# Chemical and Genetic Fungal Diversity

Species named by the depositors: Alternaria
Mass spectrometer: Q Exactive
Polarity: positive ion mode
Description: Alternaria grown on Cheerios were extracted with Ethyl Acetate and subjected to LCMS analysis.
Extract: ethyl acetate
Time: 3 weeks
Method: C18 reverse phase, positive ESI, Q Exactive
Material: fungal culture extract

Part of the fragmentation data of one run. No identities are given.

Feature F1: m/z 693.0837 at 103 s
4–15 %	360.0379
15–50 %	358.0412
> 50 %	357.0378 359.0350

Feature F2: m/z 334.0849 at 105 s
4–15 %	158.9740 252.0306 287.0348 289.0558 294.0612 299.0351
15–50 %	311.0690
> 50 %	270.0424 288.0530 293.0583

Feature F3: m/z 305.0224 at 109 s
4–15 %	114.0631 191.9743 215.9744 221.9849 251.9952
15–50 %	209.9850 233.9848 263.9955 282.0058
> 50 %	113.0598

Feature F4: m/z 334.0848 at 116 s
4–15 %	158.9741 176.9846 252.0309 271.0452 289.0557 294.0614
15–50 %	311.0690
> 50 %	270.0424 288.0531 293.0584

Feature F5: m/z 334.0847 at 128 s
4–15 %	158.9738 252.0309 271.0449 289.0557 294.0610 334.0845
15–50 %	311.0686
> 50 %	270.0422 288.0527 293.0581

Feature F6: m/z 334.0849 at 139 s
4–15 %	158.9740 252.0312 271.0453 289.0561 294.0612 334.0847
15–50 %	311.0689
> 50 %	270.0424 288.0530 293.0583

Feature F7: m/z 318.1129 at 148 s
4–15 %	102.0914 103.0947 254.0703 273.0848 295.0965
15–50 %	290.0912
> 50 %	272.0808

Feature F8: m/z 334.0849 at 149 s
4–15 %	121.0648 158.9740 252.0309 289.0562 294.0623 334.0846
15–50 %	311.0688
> 50 %	270.0424 288.0530 293.0583

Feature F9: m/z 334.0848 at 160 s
4–15 %	158.9740 252.0308 271.0445 289.0558 294.0613 334.0856
15–50 %	311.0689
> 50 %	270.0423 288.0529 293.0583

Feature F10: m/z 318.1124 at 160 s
4–15 %	102.0913 254.0693 273.0845 295.0963
15–50 %	290.0912
> 50 %	272.0806

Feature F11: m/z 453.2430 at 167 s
4–15 %	163.0726 413.2658
15–50 %	151.0728 227.1252
> 50 %	165.0884 195.0990

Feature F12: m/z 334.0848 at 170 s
4–15 %	120.0576 158.9740 165.0245 252.0312 294.0613 334.0850
15–50 %	311.0691
> 50 %	270.0424 288.0530 293.0584

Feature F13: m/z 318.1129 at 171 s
4–15 %	181.0833 195.0990 254.0696 273.0840 277.1075 295.0964
15–50 %	225.1095 290.0912
> 50 %	163.0727 272.0807

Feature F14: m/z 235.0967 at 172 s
4–15 %	191.0700 193.0487 193.0862
15–50 %	146.0601 161.0961 175.0752 185.0600 189.0911
> 50 %	217.0855 235.0942

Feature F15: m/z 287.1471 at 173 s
4–15 %	165.0886 195.0990
15–50 %	113.0598 151.0728 181.0833 225.1096
> 50 %	163.0727

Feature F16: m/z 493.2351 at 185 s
4–15 %	173.0545 205.0809 217.0810 237.1071 250.1103 261.1071 399.1725
15–50 %	431.1984 463.2248
> 50 %	249.1071

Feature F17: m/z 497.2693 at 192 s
4–15 %	177.0884 207.0990 209.1147 227.1252
15–50 %	151.0727 271.1515
> 50 %	163.0727 165.0884 195.0990 239.1251

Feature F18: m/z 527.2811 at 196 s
4–15 %	225.1094 301.1617
15–50 %	151.0727 163.0726 177.0883 239.1251 283.1516
> 50 %	165.0883 195.0990 207.0989

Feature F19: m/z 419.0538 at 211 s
15–50 %	265.0158 290.9949 293.0105 309.0054
> 50 %	318.9897 327.0161 332.0214 337.0004 350.0321 355.0109

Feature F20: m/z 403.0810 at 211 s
4–15 %	84.9613 267.0539 344.0442 362.1153
15–50 %	293.0335 303.0173 311.0438 339.0386 357.0490
> 50 %	321.0281

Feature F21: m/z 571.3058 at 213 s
4–15 %	151.0727 163.0727 239.1251 269.1357 271.1514 283.1513
15–50 %	177.0883 207.0989
> 50 %	165.0884 195.0990

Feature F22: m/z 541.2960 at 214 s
4–15 %	151.0727 301.1618 315.1775
15–50 %	163.0727 177.0883 239.1251 283.1514
> 50 %	165.0884 195.0990 207.0989

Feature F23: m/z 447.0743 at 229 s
4–15 %	269.0806 279.0652
15–50 %	297.0757 308.0678 326.0766
> 50 %	325.0705 447.0743

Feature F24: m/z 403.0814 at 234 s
15–50 %	84.9598 204.0654 293.0338 303.0174 311.0441 339.0393 344.0464 357.0497
> 50 %	167.0703 321.0290

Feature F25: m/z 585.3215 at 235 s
4–15 %	196.1025 271.1514 289.1619 301.1618
15–50 %	177.0883 207.0989 283.1513
> 50 %	165.0883 195.0989

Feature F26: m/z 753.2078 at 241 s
4–15 %	176.0157
15–50 %	130.0652 259.0164 386.0585 404.0688 406.0839 445.0954 533.1268
> 50 %	277.0270 422.0793

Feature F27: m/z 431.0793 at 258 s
4–15 %	252.0417 252.0780 253.0858 282.0857 284.0680 311.0870
15–50 %	281.0809 309.0757 310.0829
> 50 %	431.0795

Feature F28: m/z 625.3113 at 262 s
4–15 %	217.0496 217.0810 261.1071 338.1621 370.1886
15–50 %	563.2772 595.3035
> 50 %	249.1072 337.1595 369.1856

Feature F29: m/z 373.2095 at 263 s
4–15 %	172.0370 174.0527 175.0605 214.0840 216.0633 286.1414 301.1649 333.1865
> 50 %	332.1831

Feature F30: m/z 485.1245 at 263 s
4–15 %	175.0754 256.0165 391.0977 393.0773 404.1016 432.0956 437.1031
15–50 %	419.0924
> 50 %	403.0974 431.0923

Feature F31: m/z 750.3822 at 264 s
4–15 %	332.1831 610.2324 694.0663
15–50 %	442.1934
> 50 %	441.1886

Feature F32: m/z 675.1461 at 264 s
4–15 %	350.0715 367.0786
> 50 %	349.0681

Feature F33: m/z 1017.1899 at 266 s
4–15 %	365.0307 402.0574 424.0703 691.1096 710.1248 732.1379
15–50 %	383.0431 419.0648
> 50 %	401.0542 709.1216

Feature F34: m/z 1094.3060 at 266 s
4–15 %	401.0543
15–50 %	275.1180 343.1325 424.1427 495.2029 628.1846 768.2303
> 50 %	320.1168 338.1274 646.1949

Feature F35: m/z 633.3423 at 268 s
4–15 %	253.1410 269.1357 301.1615
15–50 %	195.0991 225.1095 239.1250 283.1513
> 50 %	163.0726 177.0884 207.0990

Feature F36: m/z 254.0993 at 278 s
4–15 %	233.0808 236.0887 251.0913
15–50 %	254.0991
> 50 %	235.0861

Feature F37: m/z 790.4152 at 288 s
4–15 %	230.0812 258.1125 284.1281 372.2167
15–50 %	216.0656 355.2096
> 50 %	354.2063

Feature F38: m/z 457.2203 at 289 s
4–15 %	284.0979 287.0891
15–50 %	298.1175 299.1250
> 50 %	283.0941 457.2267

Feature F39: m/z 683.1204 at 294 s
4–15 %	297.0757 327.0854 357.0427
15–50 %	279.0652 326.0759 359.0582 683.1207
> 50 %	325.0705

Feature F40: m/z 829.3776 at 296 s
4–15 %	323.1253 442.1915
15–50 %	412.1811
> 50 %	411.1777 441.1881

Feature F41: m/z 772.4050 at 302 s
4–15 %	232.0605 371.2043
> 50 %	370.2011

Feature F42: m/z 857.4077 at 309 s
4–15 %	283.0942 337.1410 456.2086
15–50 %	426.1968
> 50 %	425.1934 455.2048

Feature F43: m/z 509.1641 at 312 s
4–15 %	259.0773 278.0911
15–50 %	276.0915
> 50 %	277.0878 509.1617

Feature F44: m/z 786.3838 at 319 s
4–15 %	262.0347 296.0918 367.1732 385.1836
15–50 %	230.0449 244.0605 310.1074 312.1230
> 50 %	366.1698 384.1805

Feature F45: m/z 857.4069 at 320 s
4–15 %	283.0942 337.1408 456.2077
15–50 %	426.1969 455.2046
> 50 %	425.1935

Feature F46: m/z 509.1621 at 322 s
4–15 %	259.0774 276.0916 278.0912
> 50 %	277.0879 509.1619

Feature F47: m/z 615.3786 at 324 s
4–15 %	216.0657 355.2096
15–50 %	262.1803
> 50 %	354.2063

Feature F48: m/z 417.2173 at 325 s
4–15 %	139.0390 417.2201
15–50 %	377.1914
> 50 %	376.1881

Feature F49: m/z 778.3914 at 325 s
4–15 %	337.1409 377.1914 417.2149 426.1967
> 50 %	376.1881 425.1934

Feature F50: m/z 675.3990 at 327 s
4–15 %	216.0655 273.0735 276.1592 290.1750 323.2045 355.2095 425.1935
15–50 %	291.1829
> 50 %	322.2012 354.2062

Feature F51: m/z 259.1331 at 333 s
4–15 %	217.0865
15–50 %	83.0492 93.0699 105.0700 147.0805 216.0656 231.1381
> 50 %	139.0391 167.0704 259.1357

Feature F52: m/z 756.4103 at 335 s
4–15 %	216.0656 258.1125
15–50 %	355.2096
> 50 %	354.2063

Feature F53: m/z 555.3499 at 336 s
≤ 4 %	139.0391
4–15 %	278.1750 368.2121
15–50 %	367.2088
> 50 %	555.3497

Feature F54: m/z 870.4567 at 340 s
4–15 %	375.1587 594.2930 608.2542
15–50 %	370.1534 575.2788 593.2889 612.3024 634.3154
> 50 %	352.1429 611.2993

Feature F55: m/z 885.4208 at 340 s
4–15 %	260.1645 591.2518 649.2801
15–50 %	609.2562
> 50 %	608.2540

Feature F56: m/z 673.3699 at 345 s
4–15 %	208.1021 253.1407 301.1617
> 50 %	177.0883 207.0988 283.1512

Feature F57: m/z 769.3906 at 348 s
≤ 4 %	235.1306 337.1411 355.2097 384.2167 609.2808
4–15 %	354.2061 426.1971 681.3386
15–50 %	425.1934
> 50 %	769.3909

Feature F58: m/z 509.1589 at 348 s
4–15 %	259.0773 278.0912
15–50 %	276.0915
> 50 %	277.0879 509.1617

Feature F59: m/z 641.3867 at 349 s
≤ 4 %	237.1461 263.1619 477.3191
4–15 %	428.2332
15–50 %	427.2298
> 50 %	641.3864

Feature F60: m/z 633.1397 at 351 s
4–15 %	281.0807 319.0609 326.0736
15–50 %	310.0822 324.0627
> 50 %	309.0756 325.0701

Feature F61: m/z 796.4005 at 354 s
4–15 %	391.1879 393.1865 411.1982
15–50 %	364.1884
> 50 %	392.1832 409.1992 410.1952

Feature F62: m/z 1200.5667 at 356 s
4–15 %	340.1429 611.2056 795.3518
15–50 %	322.1324 408.1479 426.1586 507.1802 674.3173 777.3405
> 50 %	673.3144

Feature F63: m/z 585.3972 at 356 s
≤ 4 %	239.1617 370.2281
15–50 %	369.2246
> 50 %	585.3971

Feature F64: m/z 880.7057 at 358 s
4–15 %	282.2792 319.3035
15–50 %	300.2897
> 50 %	318.3001

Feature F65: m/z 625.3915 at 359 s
≤ 4 %	300.0630
4–15 %	279.0653 281.1724 301.0706 326.0774 368.2128 369.1335
15–50 %	325.0707 367.2090
> 50 %	625.3919

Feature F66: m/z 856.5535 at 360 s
4–15 %	289.1072 319.3036
15–50 %	60.0447 282.2793 300.2897
> 50 %	318.3003

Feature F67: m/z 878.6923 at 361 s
4–15 %	319.3034
15–50 %	282.2791 300.2896
> 50 %	318.3000

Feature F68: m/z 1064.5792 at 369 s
4–15 %	220.0603 298.1071 312.1227 314.1385 369.1884
15–50 %	232.0603 246.0760 264.0501 386.1957
> 50 %	368.1851

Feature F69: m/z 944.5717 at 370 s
4–15 %	220.0602 246.0763 275.1180 298.1074 312.1230 369.1888
15–50 %	232.0606 264.0504 386.1959
> 50 %	368.1854

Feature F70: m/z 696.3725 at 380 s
4–15 %	235.0962 279.1783 313.1435
15–50 %	139.0390 331.1538
> 50 %	278.1750

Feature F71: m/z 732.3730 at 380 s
4–15 %	268.1312 456.2090
15–50 %	283.1542 284.1617 299.1491 425.1936 455.2072 518.2518
> 50 %	327.1201 732.3711

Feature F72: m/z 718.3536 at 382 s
4–15 %	139.0390 243.0629 289.1411 297.1100 299.1496 313.1041 353.1357
15–50 %	442.1936 718.3541
> 50 %	441.1884

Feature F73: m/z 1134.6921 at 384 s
4–15 %	155.0104 282.2791 314.2771 393.2398
15–50 %	436.2820 454.2925
> 50 %	313.2736

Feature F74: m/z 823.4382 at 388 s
4–15 %	313.2737
15–50 %	391.1878 424.2174
> 50 %	423.2140

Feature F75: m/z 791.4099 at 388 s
4–15 %	241.0833 305.1148 392.1910
15–50 %	391.1880 424.2177
> 50 %	423.2141

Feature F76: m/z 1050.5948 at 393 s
4–15 %	204.0655 230.0811 282.1124 296.1280 298.1436 353.1938
15–50 %	216.0655 248.0553 370.2010
> 50 %	352.1904

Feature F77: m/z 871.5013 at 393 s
4–15 %	113.0210 169.0472 185.0420 201.0371 243.0475 453.2820 459.2478 495.2924 551.3565
> 50 %	871.5009

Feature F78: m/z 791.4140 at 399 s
4–15 %	58.0644 100.1107 241.0838 305.1149 400.1868 424.2187 527.2863
15–50 %	392.1880
> 50 %	391.1880 423.2148

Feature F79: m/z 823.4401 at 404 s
4–15 %	307.1302 324.1287 338.1488 339.1552 424.2170
15–50 %	391.1877
> 50 %	323.1252 423.2140

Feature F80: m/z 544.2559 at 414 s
4–15 %	69.0700 184.0735 250.0790 267.0864 272.0681 273.0716 278.1753
15–50 %	221.0809
> 50 %	249.0759

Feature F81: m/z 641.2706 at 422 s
4–15 %	242.0871 392.1914 623.2596
15–50 %	273.0735
> 50 %	241.0836 391.1881

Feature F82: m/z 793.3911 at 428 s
4–15 %	337.1408 392.1911 426.1966 793.3897
15–50 %	391.1877 399.1774
> 50 %	425.1932

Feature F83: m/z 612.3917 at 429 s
≤ 4 %	317.2086
4–15 %	195.0995 268.1308 282.1466 300.1556
15–50 %	283.1542 284.1618 299.1492 335.2192
> 50 %	612.3864

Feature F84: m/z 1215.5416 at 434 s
15–50 %	319.0862 338.1044 364.0350 591.1783 689.2851 706.2900 793.3125 828.3267
> 50 %	584.2540 688.2789

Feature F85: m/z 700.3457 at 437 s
4–15 %	284.0977 284.1621 299.1494 313.1044 440.1765
15–50 %	295.0940 296.1016 439.1726
> 50 %	283.0941 700.3439

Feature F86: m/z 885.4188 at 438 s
4–15 %	650.2830
15–50 %	609.2563 649.2803
> 50 %	608.2542

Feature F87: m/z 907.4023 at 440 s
≤ 4 %	372.0866
4–15 %	280.1310 283.1503 608.2548 614.2351
15–50 %	282.1465 298.1415 299.1487 613.2324
> 50 %	907.4027

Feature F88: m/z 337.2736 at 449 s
15–50 %	55.0546 57.0338 83.0855 93.0699 97.1012 109.1012
> 50 %	67.0544 69.0700 81.0699 95.0855

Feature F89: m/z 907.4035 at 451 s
≤ 4 %	372.0869
4–15 %	280.1308 283.1498 608.2545 614.2355
15–50 %	282.1464 298.1414 299.1487 613.2325
> 50 %	907.4030

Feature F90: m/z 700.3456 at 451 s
4–15 %	139.0390 219.1015 284.0976 284.1619 313.1045 440.1762
15–50 %	296.1018
> 50 %	283.0940 439.1726 700.3434

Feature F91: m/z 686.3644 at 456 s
4–15 %	300.1567 365.1717 391.1875
15–50 %	321.1458 410.2018 686.3630
> 50 %	409.1983

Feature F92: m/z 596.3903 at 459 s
≤ 4 %	180.1384
4–15 %	268.1310 278.1753 284.1616 320.2277 341.1833
15–50 %	283.1543 300.1569
> 50 %	319.2243 596.3922

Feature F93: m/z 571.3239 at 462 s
4–15 %	200.1646 340.2538
15–50 %	273.0734 571.3240
> 50 %	339.2504

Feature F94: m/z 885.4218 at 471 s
4–15 %	650.2832
15–50 %	609.2565 649.2806
> 50 %	608.2543

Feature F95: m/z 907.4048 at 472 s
≤ 4 %	372.0868
4–15 %	280.1309 283.1499 608.2541 614.2357
15–50 %	282.1465 298.1413 299.1487 613.2325
> 50 %	907.4031

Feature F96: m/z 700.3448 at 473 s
4–15 %	284.1619 297.1078 313.1046 411.1776 440.1765
15–50 %	296.1011
> 50 %	283.0941 295.0941 439.1726 700.3442

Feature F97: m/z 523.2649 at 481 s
4–15 %	168.1385 184.0734 274.0768 355.2242
15–50 %	273.1826 481.2908 482.2944
> 50 %	273.0735

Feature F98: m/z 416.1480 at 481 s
4–15 %	200.0918 352.1045 371.1188 375.1912 394.1346
15–50 %	375.1208 398.2684 416.1477
> 50 %	370.1157 393.1317

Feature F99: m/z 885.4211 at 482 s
4–15 %	649.2802
15–50 %	609.2564
> 50 %	608.2541

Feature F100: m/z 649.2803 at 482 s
4–15 %	81.0685 95.0839 109.0994 121.0993 149.1304 278.1751 630.5685
15–50 %	609.2567 649.2809
> 50 %	608.2545
